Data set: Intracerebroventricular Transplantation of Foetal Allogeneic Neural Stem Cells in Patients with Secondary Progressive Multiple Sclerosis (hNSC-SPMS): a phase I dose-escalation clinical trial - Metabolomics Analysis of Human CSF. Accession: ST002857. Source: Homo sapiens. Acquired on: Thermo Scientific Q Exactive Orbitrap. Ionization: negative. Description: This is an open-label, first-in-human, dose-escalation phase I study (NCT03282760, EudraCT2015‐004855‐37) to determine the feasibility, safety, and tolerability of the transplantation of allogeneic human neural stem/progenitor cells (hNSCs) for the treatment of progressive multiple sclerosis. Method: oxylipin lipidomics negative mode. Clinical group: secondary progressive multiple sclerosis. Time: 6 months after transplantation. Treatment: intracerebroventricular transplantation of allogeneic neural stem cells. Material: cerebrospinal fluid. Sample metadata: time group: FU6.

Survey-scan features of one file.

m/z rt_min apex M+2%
393.017 5.12 7.5e4 26
643.141 5.12 7.0e4 36
725.323 5.12 6.5e4 -
561.057 5.12 5.6e4 21
539.012 5.12 4.4e4 -
639.033 5.12 3.9e4 -
582.049 5.12 3.8e4 -
701.165 5.12 3.5e4 -
317.019 5.12 3.4e4 -
638.126 5.12 3.3e4 -
576.998 5.12 3.2e4 -
525.041 5.12 3.2e4 -
490.997 5.12 2.7e4 -
739.340 5.12 2.6e4 -
320.977 5.12 2.2e4 -
689.091 5.12 2.0e4 -
165.018 5.12 1.9e4 -
635.037 5.12 2.0e5 70
659.027 5.12 1.4e5 38
699.076 5.12 1.2e5 45
240.063 5.12 1.1e5 -
701.427 5.12 1.1e5 -
647.109 5.12 9.8e4 75
698.287 5.12 4.8e4 -
691.398 5.12 4.1e4 -
316.057 5.12 3.4e4 -
471.025 5.12 3.3e4 -
611.133 5.12 2.7e4 -
615.109 5.12 2.7e4 -
583.048 5.12 2.7e4 -
563.036 5.12 2.6e4 -
639.127 5.12 2.6e4 -
612.134 5.12 2.2e4 -
268.943 5.12 1.9e4 -
372.066 5.14 1.8e5 -
369.141 5.15 7.9e4 -
333.138 5.15 7.2e4 -
415.147 5.15 3.1e4 -
165.066 5.15 2.0e4 -
583.256 5.15 5.7e4 -
165.261 5.15 2.6e4 -
239.445 5.15 2.5e4 -
164.818 5.16 2.8e4 -
613.075 5.17 6.5e4 40
553.036 5.17 2.6e4 -
505.302 5.17 1.9e4 -
358.013 5.19 8.0e4 -
359.010 5.19 5.1e4 -
431.123 5.19 4.4e4 24
677.412 5.19 1.9e4 -
523.062 5.20 2.9e5 32
597.081 5.20 2.1e5 34
643.086 5.20 8.0e4 34
271.228 5.20 6.5e4 -
433.011 5.20 5.3e4 -
559.039 5.20 4.9e4 52
569.067 5.20 4.6e4 29
299.259 5.20 3.8e4 -
633.058 5.20 3.2e4 -
477.369 5.20 2.9e4 -
204.940 5.20 2.0e4 -
591.050 5.20 2.0e4 -
416.980 5.20 1.9e4 -
733.137 5.22 1.1e5 48
531.317 5.22 6.2e4 -
351.221 5.22 4.1e4 -
379.268 5.22 3.0e4 -
723.108 5.22 2.6e4 82
687.132 5.22 2.0e4 -
363.221 5.23 2.6e4 -
500.090 5.24 2.2e4 -
475.364 5.26 4.4e4 -
515.051 5.26 4.0e4 -
302.022 5.26 2.4e4 -
576.089 5.26 2.2e4 -
519.103 5.27 9.2e4 -
685.416 5.27 3.6e4 -
657.160 5.27 5.3e4 -
239.670 5.29 3.0e5 -
165.261 5.29 3.0e5 -
223.676 5.29 2.6e5 -
240.664 5.29 2.0e5 -
579.675 5.29 1.5e5 -
313.496 5.29 1.5e5 -
296.512 5.29 1.5e5 -
143.045 5.29 1.2e5 -
210.066 5.29 1.1e5 -
164.818 5.29 2.8e5 -
221.049 5.29 2.5e5 -
224.672 5.29 2.3e5 -
167.019 5.29 2.1e5 -
150.988 5.29 1.9e5 -
391.074 5.29 1.7e5 -
297.581 5.29 1.6e5 -
582.604 5.29 1.4e5 -
282.994 5.29 1.4e5 -
326.187 5.29 1.4e5 -
639.182 5.29 1.3e5 -
133.068 5.29 1.2e5 -
598.129 5.29 1.1e5 -
240.668 5.30 2.0e5 -
301.041 5.30 1.6e5 -
242.039 5.30 1.2e5 -
607.469 5.30 9.4e4 -
321.210 5.30 1.8e5 -
659.026 5.30 9.1e4 -
507.030 5.30 9.0e4 -
509.064 5.31 2.8e5 -
591.084 5.31 2.7e5 -
590.086 5.31 2.5e5 -
391.019 5.31 1.9e5 -
287.062 5.31 1.7e5 -
657.158 5.31 9.6e4 -
553.109 5.31 2.0e5 -
656.160 5.31 1.2e5 -
164.820 5.31 1.1e5 -
433.066 5.31 1.0e5 -
531.046 5.31 1.0e5 -
225.007 5.32 2.9e5 -
449.312 5.32 1.6e5 -
301.006 5.32 1.2e5 -
495.049 5.32 8.6e4 -
226.007 5.32 4.3e4 -
311.099 5.32 4.3e4 -
377.003 5.33 7.5e4 -
437.079 5.33 5.7e4 -
567.088 5.33 2.5e5 37
597.101 5.33 4.7e4 -
379.268 5.33 4.3e4 -
187.097 5.33 4.2e4 -
433.029 5.33 4.1e4 -
304.964 5.33 4.1e4 -
517.030 5.33 4.0e4 -
153.102 5.33 2.5e4 -
108.044 5.33 2.2e4 -
433.011 5.34 1.1e5 -
649.089 5.34 6.3e4 -
222.936 5.34 5.5e4 -
120.055 5.34 5.0e4 -
126.055 5.34 4.7e4 -
210.066 5.34 3.8e4 -
102.955 5.34 3.8e4 -
146.982 5.34 3.1e4 -
148.051 5.34 3.1e4 -
606.378 5.34 2.5e4 -
312.498 5.34 1.2e5 -
451.022 5.34 5.5e4 -
302.023 5.34 4.2e4 -
241.217 5.34 2.8e4 -
300.025 5.35 2.6e5 -
301.023 5.35 2.1e5 -
317.106 5.35 5.4e4 -
115.039 5.35 4.6e4 -
143.070 5.35 3.9e4 -
557.059 5.36 4.8e4 -
127.037 5.36 2.3e4 -
233.028 5.36 1.9e4 -
130.040 5.36 6.5e4 -
379.156 5.36 2.1e4 -
216.124 5.36 2.0e4 -
183.077 5.36 1.9e4 -
431.032 5.37 1.6e5 -
103.039 5.37 9.5e4 -
161.893 5.37 2.2e4 -
218.982 5.37 2.2e4 -
660.028 5.37 3.7e4 -
601.112 5.37 3.7e4 -
524.081 5.38 8.2e4 -
157.086 5.38 3.8e4 -
149.071 5.38 3.5e4 -
132.055 5.38 2.1e4 -
644.142 5.38 1.9e4 -
112.039 5.38 1.9e4 -
531.046 5.39 1.1e5 20
553.109 5.39 7.9e4 30
433.066 5.39 6.1e4 -
318.980 5.39 3.4e4 -
156.894 5.39 3.2e4 -
259.119 5.39 2.0e4 -
509.064 5.40 2.1e5 25
391.019 5.40 1.3e5 19
589.087 5.40 1.1e5 80
437.025 5.40 4.3e4 -
467.052 5.40 4.1e4 -
535.098 5.40 3.8e4 60
662.056 5.40 3.7e4 46
453.162 5.40 3.4e4 -
374.063 5.40 2.9e4 -
616.104 5.40 2.1e4 -
361.027 5.40 2.1e4 -
667.048 5.40 2.6e5 37
418.958 5.40 1.6e5 23
713.053 5.40 9.2e4 48
759.043 5.40 7.3e4 47
689.092 5.40 6.4e4 40
735.035 5.40 3.9e4 36
527.020 5.40 3.4e4 -
643.141 5.40 2.9e4 -
576.996 5.40 2.8e4 -
703.025 5.40 2.4e4 57
689.030 5.40 2.1e4 -
447.082 5.41 2.5e4 -
181.097 5.41 2.0e4 -
569.067 5.42 3.0e4 -
439.283 5.43 4.4e4 -
271.228 5.43 8.1e4 -
433.011 5.44 1.5e5 27
649.089 5.44 1.1e5 72
451.023 5.44 1.1e5 22
493.069 5.44 9.4e4 28
505.051 5.44 5.2e4 30
591.049 5.44 4.6e4 36
773.095 5.44 2.5e4 57
165.066 5.44 2.1e4 -
595.101 5.45 2.1e5 38
537.114 5.45 3.1e4 -
573.090 5.45 2.8e4 49
369.301 5.45 2.3e4 -
654.459 5.45 2.0e4 -
659.401 5.46 3.7e4 -
227.201 5.47 1.1e5 -
295.189 5.47 5.5e4 -
151.050 5.47 3.9e4 -
302.022 5.47 3.9e4 -
614.076 5.47 5.3e4 -
785.092 5.47 1.9e4 -
490.996 5.48 1.8e5 28
739.087 5.48 1.4e5 50
717.105 5.48 1.1e5 51
649.035 5.48 1.1e5 37
734.095 5.48 7.4e4 38
641.107 5.48 5.6e4 -
180.972 5.48 3.9e4 -
653.087 5.48 2.9e4 -
127.086 5.48 1.9e4 -
721.129 5.48 1.4e5 86
233.028 5.48 4.5e4 -
159.008 5.48 4.2e4 -
755.133 5.48 3.0e4 43
125.034 5.48 2.3e4 -
125.071 5.48 2.1e4 -
763.131 5.48 2.1e4 -
307.047 5.49 3.8e4 -
138.055 5.50 2.3e4 -
497.093 5.50 1.3e5 -
499.090 5.50 7.2e4 -
374.063 5.50 5.9e4 -
691.428 5.50 5.4e4 -
568.362 5.50 5.0e4 -
489.278 5.50 4.1e4 -
433.332 5.50 2.2e4 -
598.080 5.50 2.2e4 -
343.053 5.51 3.1e4 -
351.252 5.51 2.9e4 -
112.984 5.52 2.7e5 -
659.027 5.52 1.0e5 48
731.067 5.52 8.9e4 46
327.233 5.52 5.6e4 -
167.082 5.52 2.2e4 -
255.233 5.52 2.8e5 -
283.264 5.52 1.1e5 -
585.510 5.52 4.4e4 -
106.040 5.52 4.2e4 -
643.086 5.52 3.7e4 -
299.259 5.52 3.2e4 -
429.195 5.52 2.0e4 -
475.160 5.52 2.0e4 -
323.220 5.53 5.1e4 -
201.037 5.53 2.3e4 -
297.244 5.53 7.0e4 -
717.444 5.53 3.6e4 -
613.076 5.54 1.9e5 42
649.054 5.54 4.2e4 -
655.068 5.54 4.2e4 -
651.051 5.54 3.3e4 -
433.030 5.54 3.3e4 -
141.066 5.54 3.0e4 -
659.083 5.54 2.6e4 -
583.028 5.54 2.3e4 -
301.023 5.55 2.8e5 -
282.995 5.55 8.4e4 -
498.093 5.55 4.8e4 -
223.374 5.55 2.7e4 -
490.997 5.57 2.6e5 29
739.087 5.57 1.8e5 38
557.059 5.57 1.7e5 55
785.093 5.57 1.0e5 39
649.036 5.57 7.0e4 -
775.147 5.57 5.0e4 55
755.133 5.57 4.9e4 43
722.130 5.57 4.6e4 -
724.127 5.57 3.6e4 -
741.121 5.57 2.3e4 -
747.117 5.57 2.1e4 -
388.098 5.57 2.0e4 -
761.132 5.57 2.7e5 43
734.096 5.57 1.4e5 39
457.317 5.57 5.8e4 -
611.114 5.57 4.4e4 -
759.114 5.57 3.5e4 -
641.107 5.57 3.4e4 -
525.078 5.57 3.3e4 -
163.061 5.57 3.2e4 -
642.108 5.57 3.0e4 -
612.115 5.57 2.9e4 -
627.056 5.57 2.6e4 -
654.089 5.57 2.4e4 -
740.121 5.57 2.3e4 -
748.146 5.57 2.1e4 -
730.087 5.57 2.1e4 -
480.309 5.57 1.9e4 -
775.184 5.58 2.8e4 54
657.047 5.58 7.7e4 43
311.202 5.58 2.6e4 -
469.161 5.58 2.6e4 -
627.147 5.59 3.3e4 -
199.133 5.59 3.2e4 -
538.185 5.59 2.8e4 -
242.176 5.59 2.2e4 -
537.114 5.60 2.3e5 31
375.024 5.60 1.7e5 -
509.010 5.60 8.8e4 -
573.090 5.60 7.1e4 59
451.059 5.60 6.2e4 -
511.234 5.60 6.0e4 -
470.198 5.60 5.8e4 -
667.533 5.60 5.7e4 -
421.030 5.60 5.6e4 -
429.195 5.60 5.4e4 -
302.985 5.60 5.4e4 -
519.103 5.60 4.3e4 -
515.052 5.60 4.0e4 -
227.201 5.60 3.3e4 -
474.191 5.60 3.3e4 -
727.085 5.60 3.1e4 -
116.920 5.60 2.8e4 -
281.249 5.60 2.5e4 -
269.212 5.60 8.5e4 -
139.006 5.60 7.9e4 -
407.265 5.60 6.7e4 -
475.160 5.60 3.7e4 -
213.149 5.60 3.6e4 -
383.102 5.60 3.2e4 -
473.160 5.60 2.7e4 -
473.281 5.61 1.3e5 -
501.151 5.61 4.9e4 -
145.049 5.61 3.6e4 -
283.264 5.61 2.0e5 -
460.096 5.62 2.5e5 -
460.846 5.62 1.4e5 -
505.944 5.62 1.1e5 -
253.217 5.62 8.3e4 -
326.188 5.62 7.7e4 -
419.051 5.62 7.1e4 -
226.986 5.62 6.1e4 -
301.023 5.63 3.0e5 -
112.984 5.63 2.8e5 -
281.016 5.63 2.6e5 -
633.057 5.63 2.5e5 69
431.123 5.63 2.2e5 -
339.002 5.63 2.1e5 -
549.131 5.63 1.6e5 -
115.405 5.63 1.5e5 -
393.070 5.63 1.5e5 -
120.825 5.63 1.5e5 -
208.975 5.63 1.1e5 -
550.131 5.63 1.0e5 -
355.033 5.63 7.5e4 -
120.959 5.63 6.5e4 -
639.127 5.63 2.1e5 -
529.103 5.63 1.7e5 -
579.180 5.63 1.1e5 -
643.085 5.63 1.0e5 -
301.006 5.63 9.7e4 -
560.149 5.63 7.2e4 -
120.942 5.63 6.4e4 -
537.133 5.64 1.7e5 -
538.132 5.64 1.0e5 -
449.044 5.66 1.4e5 -
525.077 5.66 1.0e5 -
537.077 5.66 9.6e4 -
134.893 5.66 8.4e4 -
450.043 5.66 8.3e4 -
195.014 5.66 7.0e4 -
340.203 5.66 4.2e4 -
491.090 5.66 1.0e5 -
367.264 5.67 8.6e4 -
725.086 5.67 2.7e5 91
509.010 5.67 2.0e5 -
378.276 5.67 4.2e4 -
418.959 5.68 5.6e4 -
300.043 5.68 2.3e5 -
581.049 5.68 1.6e5 27
707.076 5.68 1.2e5 99
490.997 5.68 8.4e4 -
718.106 5.68 7.0e4 -
243.053 5.68 6.2e4 -
511.008 5.68 5.0e4 -
584.028 5.68 4.8e4 -
379.269 5.68 4.7e4 -
